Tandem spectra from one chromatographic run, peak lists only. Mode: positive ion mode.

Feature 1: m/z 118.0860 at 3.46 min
76.9361	10
118.0846	100

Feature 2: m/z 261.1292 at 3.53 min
145.0597	7
159.9643	5
200.9139	9
229.0671	9
236.9472	5
238.9156	6
254.9583	4
256.9686	7
261.1306	100

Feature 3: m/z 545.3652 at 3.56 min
175.0228	3
201.0227	4
231.0400	4
234.0803	4
245.9401	4
247.9206	3
247.9728	4
265.9380	4
276.9133	4
291.8630	5
321.9247	5
385.9172	5
442.4897	4
442.7278	5
451.1755	5
453.9551	5
467.4099	4
486.0250	3
498.5240	6
498.9879	9
507.4922	4
508.0045	11
508.5006	4
510.4706	3
516.4949	3
527.0036	5
540.9630	3
545.3646	100

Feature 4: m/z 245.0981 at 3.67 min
192.9134	6
211.9205	11
215.9601	4
216.9374	6
220.1380	10
226.1755	6
238.9090	7
245.1001	100

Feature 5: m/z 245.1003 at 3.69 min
124.0829	14
162.0087	6
179.9756	2
192.8969	4
198.0849	7
205.1284	11
210.9248	4
220.9104	5
221.9225	7
240.9420	9
242.9926	6
245.0990	100

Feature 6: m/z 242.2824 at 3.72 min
122.1026	7
127.9712	10
130.9372	9
139.0509	7
149.0214	10
169.1046	10
198.0793	9
200.9941	7
219.0521	12
225.0940	12
226.8908	7
242.2857	100

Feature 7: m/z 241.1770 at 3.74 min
83.0531	10
85.1034	7
119.9719	8
137.0896	10
216.9501	10
223.2165	17
241.1772	100

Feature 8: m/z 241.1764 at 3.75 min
116.9950	6
131.0468	7
156.8912	7
170.0608	13
195.1109	8
198.0811	4
200.1042	7
228.0852	16
241.1784	100

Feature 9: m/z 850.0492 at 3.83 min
155.9817	5
175.9869	5
185.9502	4
189.9430	6
210.9260	5
224.9163	5
230.9190	6
243.9358	9
245.9386	8
246.9233	6
251.9611	5
268.9120	5
299.9218	5
317.9356	7
357.9555	5
411.9497	7
427.8034	6
434.7732	5
434.8805	5
516.7093	5
543.9529	7
675.9760	14
696.0076	7
807.9987	100
809.0051	28
809.7016	5
809.9995	13
850.0463	12

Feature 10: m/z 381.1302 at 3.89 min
85.0486	6
116.9735	6
135.1120	6
137.0618	4
190.8925	5
216.1194	4
219.1512	5
237.1503	6
267.1440	5
267.6999	7
315.8521	5
349.0481	4
376.2913	3
376.6818	3
378.9877	5
381.1300	100

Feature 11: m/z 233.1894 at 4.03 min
86.0945	11
117.0685	7
144.0889	9
145.0624	7
159.1152	7
182.9153	4
203.1469	7
217.1589	41
218.1672	8
233.1890	100

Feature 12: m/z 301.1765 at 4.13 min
109.0984	4
112.1188	3
162.9011	2
184.8986	2
214.1457	2
251.0998	4
254.9512	2
261.1029	3
276.8954	2
279.0830	3
287.2572	3
297.0983	10
299.1805	8
301.1758	100

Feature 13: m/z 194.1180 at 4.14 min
107.0507	7
133.0816	5
135.0419	17
136.0478	11
144.9768	8
148.0103	8
167.1033	3
170.9721	6
171.0357	12
171.1234	7
186.9323	7
190.8318	3
194.1157	100

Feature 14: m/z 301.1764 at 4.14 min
96.0851	10
181.1698	9
252.9311	10
255.0907	5
255.1325	4
279.0851	7
297.0412	9
299.1825	12
301.1792	100

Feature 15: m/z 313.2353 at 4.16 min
147.1176	8
149.0541	7
149.0960	6
178.1642	9
205.0974	5
213.1084	4
218.9438	4
228.8400	6
257.8261	6
297.0520	3
297.1941	5
297.6749	5
307.8227	5
311.1414	4
311.2278	10
313.2331	100

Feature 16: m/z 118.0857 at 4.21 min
104.9397	5
118.0863	100

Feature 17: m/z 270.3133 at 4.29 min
148.0879	3
158.1901	12
227.9140	2
229.1133	3
239.1144	3
251.0780	3
264.1958	2
270.3153	100

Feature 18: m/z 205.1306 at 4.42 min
83.0208	13
93.0710	9
94.9078	4
107.0607	11
118.0789	13
147.1141	11
148.0784	9
149.0730	10
161.8942	12
178.1181	36
205.1293	100

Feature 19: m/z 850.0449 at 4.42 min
115.9615	4
153.9798	5
161.0351	6
202.0746	5
213.1152	5
220.9609	5
226.9281	5
227.9274	8
232.9176	5
236.9613	6
238.9555	5
245.9374	14
248.9208	5
266.9255	8
317.9317	5
552.0107	5
563.9642	7
634.6605	5
635.9682	6
655.9681	20
675.9849	14
695.9826	11
738.8937	5
808.0003	100
809.0084	37
809.9923	7
811.0480	5
850.0498	13

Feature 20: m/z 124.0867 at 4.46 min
123.0834	21
124.0392	11
124.0886	100

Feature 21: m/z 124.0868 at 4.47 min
83.0595	14
112.0261	7
124.0860	100

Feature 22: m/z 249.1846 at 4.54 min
107.0601	7
124.0890	16
125.0899	7
137.0585	18
138.0537	20
148.0909	5
167.9143	9
193.1206	38
249.1878	100

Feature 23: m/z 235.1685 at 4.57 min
131.0863	3
132.0744	4
179.1036	15
194.9630	4
219.1332	6
235.1664	100

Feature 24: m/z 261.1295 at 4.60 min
87.0450	6
199.1541	3
209.9843	4
225.0041	3
225.8910	4
236.8858	3
252.2405	5
259.1100	11
261.1288	100

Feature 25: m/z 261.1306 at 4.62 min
203.8614	9
241.8771	6
244.1306	9
246.0781	9
256.9572	6
259.0952	5
259.1225	12
261.1281	100

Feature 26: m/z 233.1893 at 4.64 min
121.0663	4
124.0833	4
128.0747	3
131.0837	4
155.0773	4
161.0963	6
161.1438	3
164.9187	3
165.0905	3
190.9061	3
205.0378	3
214.1358	3
215.0134	3
216.9772	6
217.1557	12
233.1884	100

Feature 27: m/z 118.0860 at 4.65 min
92.9459	5
118.0838	100

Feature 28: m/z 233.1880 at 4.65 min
127.1097	4
149.0992	9
161.0899	8
184.9326	12
191.0911	14
202.1304	8
205.1972	10
216.9371	7
217.1590	23
233.1886	100

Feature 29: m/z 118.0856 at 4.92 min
94.9465	17
112.9553	12
118.0850	100

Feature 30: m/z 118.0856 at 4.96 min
100.1104	14
118.0855	100

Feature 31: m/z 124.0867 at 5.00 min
113.0354	7
124.0856	100

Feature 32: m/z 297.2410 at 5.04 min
81.0720	9
83.0884	8
95.0837	9
97.0651	7
111.1179	10
123.1223	11
127.0804	12
131.0862	7
132.9897	7
184.8729	4
204.9384	5
223.0633	10
236.8661	6
251.9657	9
253.2545	7
255.1159	6
257.2479	7
297.2390	100

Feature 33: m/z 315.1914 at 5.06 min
86.0974	13
161.9886	10
250.1518	19
273.1229	13
299.2549	14
313.2118	16
313.2563	12
315.1950	100

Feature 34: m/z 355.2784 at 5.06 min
75.0257	9
95.0832	10
102.0440	13
103.0515	6
119.0838	8
121.0823	5
134.0879	8
136.1093	11
137.1180	10
141.0665	10
149.1023	13
156.1048	6
182.1171	18
193.0207	6
200.1280	16
331.2928	7
335.8635	8
353.2217	7
355.2828	100

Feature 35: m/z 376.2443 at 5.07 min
89.0607	53
90.9760	100
138.1417	40
145.0279	53
184.8906	57
188.9197	63
195.1250	50
227.2038	85
229.1972	37
255.2239	41
272.9497	43
274.9020	78
275.0620	21
288.8531	43
293.8478	53
315.1827	43
316.1992	35
316.8909	63
317.2782	29
332.8531	56
340.7661	29
348.1443	56

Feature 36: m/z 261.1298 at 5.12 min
109.0984	5
130.9816	7
174.9941	5
179.0940	5
203.1503	6
230.8653	5
233.8661	4
256.8846	4
258.8170	3
259.1105	7
261.1307	100

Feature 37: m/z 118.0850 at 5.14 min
91.0550	16
94.9441	9
118.0859	100

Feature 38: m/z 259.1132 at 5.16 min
80.9467	7
93.0697	8
98.1039	5
158.9520	8
163.9633	7
201.1043	10
216.9260	4
241.1040	6
252.9527	12
253.9471	9
254.9485	5
257.2626	9
259.1129	100

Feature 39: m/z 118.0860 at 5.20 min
118.0866	100

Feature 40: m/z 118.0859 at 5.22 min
116.9677	2
117.9609	11
117.9778	5
118.0865	100

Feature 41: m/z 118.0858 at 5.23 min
94.9392	14
104.9344	6
118.0854	100

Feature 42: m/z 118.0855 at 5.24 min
94.9434	17
118.0858	100

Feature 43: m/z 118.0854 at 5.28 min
96.9925	5
112.9737	7
112.9929	3
113.0580	3
118.0857	100

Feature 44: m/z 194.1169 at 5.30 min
133.0867	12
135.0448	47
170.9573	15
194.1159	100

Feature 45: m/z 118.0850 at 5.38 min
94.9405	11
100.1095	12
118.0866	100

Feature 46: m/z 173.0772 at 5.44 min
126.0929	7
150.0176	7
173.0781	100

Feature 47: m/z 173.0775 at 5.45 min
118.0634	3
119.0194	9
130.0630	7
173.0773	100

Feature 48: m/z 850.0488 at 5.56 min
179.9852	3
212.9148	3
227.9176	5
228.9296	4
234.9716	3
241.9514	3
245.9365	11
246.9221	14
247.9322	3
248.9127	4
256.9706	3
258.9589	3
297.9293	3
299.9293	8
319.0087	3
335.2358	3
411.9401	8
451.9755	4
515.9706	3
523.9437	5
675.9866	13
808.0007	100
808.1760	4
809.0110	18
810.0084	5
845.5867	4
846.0729	11
850.0471	27

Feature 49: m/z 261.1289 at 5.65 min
138.1552	14
145.1028	7
218.9201	5
220.9048	7
228.8978	5
244.9219	4
245.1901	3
247.1513	7
259.1157	9
261.1287	100

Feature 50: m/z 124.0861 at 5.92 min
83.0593	7
124.0866	100

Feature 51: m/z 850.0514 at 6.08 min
153.0060	4
175.9859	3
236.9599	6
244.9487	3
245.9362	6
246.9463	3
247.9361	6
248.9192	5
271.0018	3
284.8141	4
299.9332	3
319.9291	3
359.9501	5
449.9732	3
484.2955	4
504.4320	3
563.9639	5
638.9251	3
655.9799	13
675.9905	6
681.5710	3
694.0220	4
807.9249	6
808.0020	100
808.9955	13
810.0134	6
817.5834	4
850.0460	12

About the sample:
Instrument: maXis
Study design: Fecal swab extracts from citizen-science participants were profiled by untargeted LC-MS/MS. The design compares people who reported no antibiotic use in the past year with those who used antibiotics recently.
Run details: method: RP C18 LC-MS/MS positive, maXis qTOF; run type: blank
Dataset: AMG 500 antibiotics 09222016
Repository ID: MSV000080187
